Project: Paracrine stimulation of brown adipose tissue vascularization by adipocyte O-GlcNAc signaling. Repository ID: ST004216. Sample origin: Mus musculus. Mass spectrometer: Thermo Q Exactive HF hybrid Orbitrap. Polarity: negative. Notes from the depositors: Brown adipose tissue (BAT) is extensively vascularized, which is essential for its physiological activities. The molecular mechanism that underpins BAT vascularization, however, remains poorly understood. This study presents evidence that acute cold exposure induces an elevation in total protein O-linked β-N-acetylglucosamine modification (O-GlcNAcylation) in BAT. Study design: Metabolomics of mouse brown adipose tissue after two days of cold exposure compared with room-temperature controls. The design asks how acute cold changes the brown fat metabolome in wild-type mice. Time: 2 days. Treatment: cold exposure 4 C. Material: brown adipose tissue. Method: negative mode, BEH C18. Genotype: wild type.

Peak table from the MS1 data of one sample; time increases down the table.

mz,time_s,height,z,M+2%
902.580,725,1.9e4,1,-
990.570,725,1.4e4,-,-
854.596,726,1.8e5,1,16
922.582,726,4.1e4,1,20
902.518,726,1.8e4,1,-
146.966,727,7.3e4,-,-
908.569,728,2.8e4,1,16
766.543,729,2.8e5,1,13
1021.528,730,3.1e4,1,20
953.542,731,1.0e5,1,19
98.397,731,4.6e4,-,-
98.508,731,1.4e4,-,-
449.312,733,1.8e5,1,6
769.506,733,8.6e4,1,-
894.551,737,6.3e4,1,15
876.580,738,4.5e4,1,-
962.539,738,2.2e4,1,-
738.510,738,3.3e5,1,-
874.486,738,1.8e4,1,-
446.376,738,1.7e4,-,-
806.499,740,3.7e4,1,12
856.515,740,1.6e5,1,15
924.501,740,4.5e4,1,19
740.516,740,3.5e4,1,-
810.532,741,5.3e4,1,-
87.616,741,4.5e4,-,-
87.728,741,1.4e4,-,-
846.487,742,1.4e4,-,-
279.229,743,1.3e4,-,-
833.613,744,5.3e4,1,-
861.554,744,1.1e5,1,16
966.571,747,3.9e4,1,-
898.583,748,1.3e5,1,17
92.290,748,3.5e4,-,-
820.566,748,2.0e4,1,37
569.338,748,1.6e4,1,-
832.604,750,1.4e5,1,-
744.547,750,1.8e4,-,-
89.176,753,1.2e5,-,-
793.538,753,1.4e4,-,-
742.541,753,1.5e5,1,-
89.287,753,4.3e4,-,-
200.643,754,3.0e4,-,-
215.010,754,1.9e4,-,-
870.552,754,2.3e5,1,15
89.176,754,1.2e5,-,-
771.522,754,2.7e4,-,-
786.533,755,4.6e4,1,-
938.538,756,5.9e4,1,-
802.608,756,2.1e4,-,-
802.599,756,1.6e4,-,-
860.523,757,1.4e4,-,-
121.030,757,1.6e5,-,-
782.499,757,3.4e4,1,-
792.534,757,3.2e4,-,-
200.989,758,2.1e4,-,-
186.974,758,2.0e4,-,-
199.010,759,1.7e4,-,-
184.994,759,1.5e4,-,-
165.019,760,3.4e5,-,-
881.522,760,1.7e4,1,-
826.563,762,1.4e5,1,-
144.046,762,2.0e4,-,-
852.581,763,9.0e4,1,-
832.514,763,7.5e4,1,-
920.567,763,1.5e4,1,-
830.498,763,3.0e4,1,-
84.949,763,1.3e4,-,-
773.538,764,5.5e4,1,-
900.502,764,2.5e4,1,-
894.551,764,2.5e4,-,-
279.229,764,1.4e4,-,-
791.546,766,1.9e4,-,-
856.515,766,5.9e4,-,-
232.044,767,2.8e5,-,-
110.976,767,1.1e5,-,-
221.981,767,2.1e4,-,-
379.156,767,1.8e4,-,-
738.510,767,1.0e5,1,-
806.498,767,1.7e4,-,-
857.520,768,5.3e4,1,-
790.535,768,5.0e4,-,-
861.554,768,3.0e4,-,-
527.446,768,2.9e4,1,-
924.501,769,2.0e4,1,28
836.550,769,1.6e4,1,-
393.172,769,1.5e4,-,-
828.579,770,2.3e5,1,-
964.556,770,1.4e4,-,-
767.546,770,1.4e4,-,-
157.012,770,1.1e5,-,-
174.002,770,9.2e4,-,-
740.527,770,5.4e4,1,-
896.568,770,4.2e4,1,-
201.038,770,1.8e4,-,-
144.924,770,1.7e4,-,-
100.934,771,1.8e5,-,-
96.960,771,1.5e5,-,-
248.960,771,1.4e5,-,-
115.921,771,1.4e5,-,-
